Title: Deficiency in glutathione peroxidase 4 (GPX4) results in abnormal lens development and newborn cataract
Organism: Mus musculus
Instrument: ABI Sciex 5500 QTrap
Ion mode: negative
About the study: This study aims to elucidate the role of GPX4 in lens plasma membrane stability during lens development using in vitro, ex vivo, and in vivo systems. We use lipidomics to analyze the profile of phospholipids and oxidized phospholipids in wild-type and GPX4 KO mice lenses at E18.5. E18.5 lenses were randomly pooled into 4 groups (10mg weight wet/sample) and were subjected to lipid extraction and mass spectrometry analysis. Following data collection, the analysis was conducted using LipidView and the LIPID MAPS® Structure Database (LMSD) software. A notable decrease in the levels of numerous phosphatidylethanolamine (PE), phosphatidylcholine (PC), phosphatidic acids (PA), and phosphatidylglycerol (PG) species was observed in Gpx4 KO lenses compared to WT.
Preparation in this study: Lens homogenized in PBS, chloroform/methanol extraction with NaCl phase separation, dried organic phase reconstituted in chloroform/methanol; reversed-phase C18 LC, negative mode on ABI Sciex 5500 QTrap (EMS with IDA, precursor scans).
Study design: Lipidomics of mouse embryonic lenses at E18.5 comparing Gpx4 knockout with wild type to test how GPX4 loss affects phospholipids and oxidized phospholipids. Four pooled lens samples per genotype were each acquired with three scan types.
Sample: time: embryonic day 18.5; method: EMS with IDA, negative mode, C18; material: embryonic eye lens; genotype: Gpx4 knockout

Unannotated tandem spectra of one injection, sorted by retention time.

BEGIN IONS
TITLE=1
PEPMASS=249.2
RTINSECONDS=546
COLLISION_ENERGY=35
160.5 31
164.4 25
176.3 14
184.3 29
188.2 16
200.4 8
208.6 22
209.2 5
220.8 13
228.3 100
END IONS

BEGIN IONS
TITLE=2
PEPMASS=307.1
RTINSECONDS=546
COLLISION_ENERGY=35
138.3 9
152.3 18
154.4 27
156.2 2
158.2 5
162.1 5
170.3 11
178.3 24
180.5 14
200.8 3
202.4 31
203.2 2
206.1 3
214.1 8
216.4 15
217.0 3
218.1 8
220.4 20
221.0 8
222.8 3
238.3 22
240.4 10
242.2 6
246.3 39
258.3 2
260.4 13
266.3 100
278.9 9
286.4 18
286.9 6
288.4 9
307.5 8
END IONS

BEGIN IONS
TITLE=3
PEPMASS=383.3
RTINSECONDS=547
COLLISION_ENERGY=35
153.2 8
190.3 14
192.4 10
210.3 26
214.4 10
220.6 10
230.6 10
236.3 5
238.2 62
240.0 5
258.1 3
259.0 8
267.2 4
270.3 4
274.3 6
276.5 15
278.3 11
296.1 15
298.2 31
300.3 4
302.4 50
304.4 11
308.2 5
314.2 14
316.5 18
318.5 8
322.5 55
323.6 10
324.4 4
338.4 28
339.3 2
342.4 100
344.4 3
362.4 95
363.4 14
364.5 9
END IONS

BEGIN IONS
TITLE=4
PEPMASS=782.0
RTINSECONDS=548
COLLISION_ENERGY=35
298.6 77
306.7 35
311.2 28
331.5 35
334.8 100
346.8 54
349.2 32
383.5 35
388.7 54
389.5 28
398.5 53
402.2 42
421.6 30
424.4 28
431.4 28
435.5 35
441.5 32
444.4 88
452.4 54
455.3 39
468.4 33
489.5 30
509.4 32
517.4 67
519.4 28
533.5 54
551.6 32
577.6 39
581.5 47
597.7 35
617.5 96
627.8 47
721.7 37
741.7 61
761.8 70
781.7 67
END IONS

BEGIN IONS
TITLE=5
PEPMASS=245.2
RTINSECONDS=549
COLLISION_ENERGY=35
112.0 4
140.3 4
158.4 4
160.4 18
164.5 5
173.2 10
176.5 11
178.3 14
178.8 4
180.5 100
184.5 11
195.8 2
196.5 17
198.4 7
201.2 2
204.4 85
214.8 2
216.5 18
224.3 73
228.6 3
229.2 5
245.5 6
END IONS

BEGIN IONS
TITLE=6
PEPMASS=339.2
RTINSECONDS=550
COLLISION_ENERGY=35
132.1 9
142.0 4
162.5 64
165.1 8
182.4 8
186.5 11
196.8 14
202.1 4
206.0 10
210.3 12
220.3 8
222.2 15
230.2 5
232.3 14
234.1 8
235.2 7
235.7 6
238.6 8
248.3 15
250.4 7
254.4 21
258.2 14
274.2 10
278.3 39
290.4 8
294.0 7
298.3 88
299.0 6
300.3 5
308.4 13
310.5 14
311.7 5
318.5 100
319.9 4
320.4 10
320.9 5
END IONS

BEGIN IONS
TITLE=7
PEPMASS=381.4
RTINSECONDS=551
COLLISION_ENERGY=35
131.0 11
164.8 17
171.3 20
184.7 17
188.4 14
190.5 41
200.2 11
207.9 15
216.3 15
232.6 23
236.7 43
238.3 20
254.5 20
256.3 21
264.2 9
276.2 26
282.8 47
284.7 20
292.2 34
297.2 9
298.3 19
300.5 88
301.3 14
312.3 12
314.5 15
316.3 32
320.4 100
321.8 24
334.8 22
336.6 14
338.2 30
340.4 96
341.2 38
360.5 82
362.4 13
381.7 11
END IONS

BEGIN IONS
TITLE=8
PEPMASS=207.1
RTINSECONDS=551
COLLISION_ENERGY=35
108.3 13
118.2 16
122.0 2
122.6 10
134.2 6
140.4 7
142.4 12
146.3 11
150.1 3
158.2 3
158.7 8
162.5 63
166.3 34
178.2 22
179.1 2
186.4 100
188.6 9
END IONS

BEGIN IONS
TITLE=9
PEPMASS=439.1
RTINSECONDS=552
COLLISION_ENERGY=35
221.9 10
244.3 4
246.0 4
264.5 4
270.2 5
302.7 9
304.4 8
306.5 4
308.5 15
310.5 8
312.2 4
314.1 18
315.5 14
318.6 4
322.5 10
325.7 4
330.4 6
332.3 8
334.7 14
338.5 39
350.4 7
352.3 9
354.5 15
358.6 24
378.4 71
380.7 11
381.7 40
382.7 100
383.7 9
390.4 4
392.8 10
394.7 5
398.4 42
418.4 48
420.4 4
423.8 9
END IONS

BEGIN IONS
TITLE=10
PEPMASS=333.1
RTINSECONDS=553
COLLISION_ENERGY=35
112.1 5
166.1 2
172.0 5
180.5 10
182.2 9
188.4 24
191.9 2
196.2 8
198.3 10
202.1 4
208.4 20
210.3 14
215.8 10
217.0 5
218.6 7
228.2 19
230.3 14
244.3 10
246.8 3
248.3 15
252.2 8
256.6 7
264.5 12
266.4 6
272.2 21
273.3 2
292.3 21
294.4 9
304.6 21
312.5 100
313.8 2
314.5 6
END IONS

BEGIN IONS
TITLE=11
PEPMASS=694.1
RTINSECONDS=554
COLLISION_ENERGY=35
213.4 20
307.3 40
308.4 40
314.3 30
326.0 60
346.3 33
363.5 27
374.6 40
376.5 33
379.5 47
387.5 63
396.5 20
400.2 60
409.5 33
421.4 60
429.7 33
436.3 30
458.4 20
461.4 57
468.4 60
469.6 57
487.3 60
491.6 27
523.5 23
527.5 53
529.6 27
533.5 23
563.6 33
567.9 27
573.6 100
613.3 93
633.6 27
645.6 50
653.6 57
673.7 27
675.5 40
END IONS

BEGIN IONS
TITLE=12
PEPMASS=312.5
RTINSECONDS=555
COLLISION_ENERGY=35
138.1 2
164.3 4
168.1 2
180.3 4
182.3 3
184.3 3
185.1 2
188.4 9
195.0 1
196.1 1
196.8 1
200.1 1
204.4 3
208.3 8
210.1 2
212.1 1
224.3 2
226.4 6
228.3 5
228.8 2
232.3 3
244.3 12
248.4 6
252.0 1
252.6 6
264.3 4
267.8 4
268.3 1
272.4 22
273.5 2
275.9 7
284.3 2
292.4 26
293.4 2
294.1 3
312.4 100
END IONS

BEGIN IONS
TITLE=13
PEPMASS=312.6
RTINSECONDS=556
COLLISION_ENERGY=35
111.9 3
132.2 1
140.6 4
142.3 2
164.4 5
176.2 2
188.5 9
196.6 3
204.8 1
208.5 6
209.1 1
212.6 3
224.4 4
226.5 5
228.4 7
229.1 2
232.5 8
233.2 2
244.3 6
246.3 4
248.3 6
248.8 1
252.2 6
264.2 1
267.7 1
272.4 22
292.4 15
293.0 1
294.1 1
312.4 100
END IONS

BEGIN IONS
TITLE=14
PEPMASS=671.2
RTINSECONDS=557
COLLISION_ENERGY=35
171.5 100
213.4 57
298.0 25
304.4 26
312.7 37
326.4 25
340.5 40
356.6 31
358.4 21
362.5 29
378.4 24
386.5 36
398.3 23
400.4 27
410.4 27
416.6 25
418.4 21
426.5 27
442.4 32
446.5 38
450.4 24
458.5 30
462.2 29
464.3 37
466.4 49
486.5 40
504.3 45
506.5 52
524.5 23
544.5 33
546.7 45
550.6 32
570.6 31
590.7 49
630.6 35
650.6 51
END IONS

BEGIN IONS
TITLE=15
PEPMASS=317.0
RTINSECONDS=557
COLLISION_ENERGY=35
111.9 3
136.2 6
160.1 6
164.2 8
168.3 7
172.4 12
184.0 2
184.5 5
186.0 2
192.3 27
206.8 2
210.6 9
212.3 27
214.2 19
214.7 6
216.3 3
228.5 5
232.4 100
233.3 2
236.2 5
236.6 5
244.0 2
248.1 11
254.6 5
256.3 19
266.6 5
268.2 2
268.7 2
270.4 5
272.3 3
274.3 48
276.4 31
296.4 23
298.1 4
317.3 20
END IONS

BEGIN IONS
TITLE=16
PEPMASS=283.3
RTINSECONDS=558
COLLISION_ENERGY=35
194.2 20
198.1 89
214.2 89
216.3 9
222.4 86
262.3 100
END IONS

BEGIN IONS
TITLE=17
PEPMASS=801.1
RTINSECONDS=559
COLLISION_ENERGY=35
298.3 19
313.0 25
320.8 46
332.4 23
334.4 29
352.3 25
354.4 29
374.3 21
424.4 23
436.2 37
446.5 29
450.6 33
458.4 42
470.6 100
488.5 19
510.6 21
512.4 37
518.5 25
520.3 27
558.5 25
563.5 21
576.4 46
580.7 21
592.7 25
594.6 40
596.8 52
602.4 21
604.6 21
636.6 35
640.8 37
656.6 21
660.4 62
714.9 21
720.8 29
740.8 71
780.7 48
END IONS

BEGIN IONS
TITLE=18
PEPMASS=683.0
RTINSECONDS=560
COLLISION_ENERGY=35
302.5 30
304.4 17
334.7 16
344.7 17
352.4 23
364.3 19
368.4 20
372.5 22
386.5 21
392.5 17
398.4 38
410.4 50
414.4 27
418.0 18
436.5 17
438.5 51
458.5 44
464.5 22
474.6 22
476.5 31
478.3 38
482.4 25
496.6 17
498.4 28
502.4 22
516.7 19
518.6 31
522.5 43
542.5 17
576.9 18
582.5 25
602.6 26
622.5 37
642.7 27
662.6 42
682.8 100
END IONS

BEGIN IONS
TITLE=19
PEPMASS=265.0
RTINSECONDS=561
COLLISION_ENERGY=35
109.2 64
110.3 51
123.5 18
132.0 6
134.5 22
158.1 7
160.4 33
176.3 23
178.3 72
180.4 29
194.5 32
196.1 6
198.2 8
200.3 37
204.5 41
216.4 56
220.8 14
224.3 57
224.9 8
236.3 9
244.3 100
245.1 5
246.4 34
END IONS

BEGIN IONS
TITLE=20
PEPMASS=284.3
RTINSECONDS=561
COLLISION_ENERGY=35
256.3 9
263.3 10
264.2 9
284.6 100
END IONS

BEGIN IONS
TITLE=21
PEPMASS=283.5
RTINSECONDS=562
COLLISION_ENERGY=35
163.1 19
178.2 24
263.3 100
END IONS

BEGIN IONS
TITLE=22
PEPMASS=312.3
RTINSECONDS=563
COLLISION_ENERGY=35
133.9 41
138.3 77
139.1 16
144.0 16
160.1 19
161.2 22
178.1 7
179.2 19
184.8 20
212.0 7
216.2 8
218.3 35
224.6 49
225.7 7
226.6 65
228.2 30
243.9 4
249.5 54
251.4 100
252.2 5
255.1 11
263.7 76
264.2 12
268.1 8
271.3 50
272.4 89
276.3 64
291.4 59
292.3 41
293.3 32
294.1 7
END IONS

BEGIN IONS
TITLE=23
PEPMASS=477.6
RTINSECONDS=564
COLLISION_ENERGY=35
220.1 65
221.9 15
309.2 19
313.4 21
329.6 23
351.3 12
353.5 24
376.6 21
417.4 14
437.4 20
457.4 26
477.7 100
END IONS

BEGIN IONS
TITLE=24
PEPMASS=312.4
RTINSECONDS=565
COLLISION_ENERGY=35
132.3 35
138.4 31
157.9 22
161.6 33
168.6 29
208.5 35
232.0 29
252.4 64
263.8 48
272.3 73
276.3 14
292.5 100
END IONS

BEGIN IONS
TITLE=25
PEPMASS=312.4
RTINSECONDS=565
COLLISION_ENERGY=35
119.9 30
142.6 30
158.8 13
180.5 21
188.2 40
208.3 38
228.4 29
232.4 36
236.3 4
244.4 38
248.4 23
252.1 26
264.2 6
272.6 80
292.4 100
294.2 16
END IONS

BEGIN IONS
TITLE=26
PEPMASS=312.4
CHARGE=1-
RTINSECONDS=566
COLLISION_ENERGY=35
116.4 5
138.2 6
158.2 5
166.4 5
176.4 5
182.1 6
186.2 8
188.2 6
191.0 1
196.2 7
198.1 1
202.4 4
204.3 6
207.0 1
209.6 8
216.5 9
223.4 6
228.2 1
229.9 3
239.1 3
242.4 9
244.2 14
252.4 10
256.9 2
263.7 29
272.4 37
276.2 8
292.6 12
294.7 3
312.4 100
END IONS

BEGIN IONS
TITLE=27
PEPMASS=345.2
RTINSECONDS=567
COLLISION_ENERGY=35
154.2 5
171.6 20
196.3 45
218.4 2
232.6 6
238.4 100
239.5 12
248.6 4
256.4 2
260.3 2
264.4 3
266.7 4
276.8 17
280.4 3
298.4 19
304.3 17
310.6 68
316.7 3
324.5 8
END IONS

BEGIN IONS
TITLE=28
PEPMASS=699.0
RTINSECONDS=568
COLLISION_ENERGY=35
192.4 11
310.1 26
326.5 40
338.5 16
346.3 19
384.0 10
390.6 17
392.3 16
396.4 26
402.5 20
406.6 22
412.3 25
434.3 13
444.4 17
474.5 39
490.5 18
492.4 12
500.5 12
502.6 100
512.4 18
532.6 11
534.7 23
558.5 48
560.8 16
563.1 10
574.8 17
578.5 32
592.6 14
614.5 11
618.6 19
638.6 14
658.7 38
660.7 16
678.5 19
698.6 54
699.3 11
END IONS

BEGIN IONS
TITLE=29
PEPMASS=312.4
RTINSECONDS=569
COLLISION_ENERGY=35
292.8 100
END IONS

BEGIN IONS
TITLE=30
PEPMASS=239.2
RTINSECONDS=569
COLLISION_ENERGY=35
150.5 5
154.3 18
154.8 4
168.2 2
170.3 12
174.5 5
176.5 6
178.4 3
180.4 9
190.1 11
194.5 100
196.2 2
198.4 22
218.4 15
222.1 36
END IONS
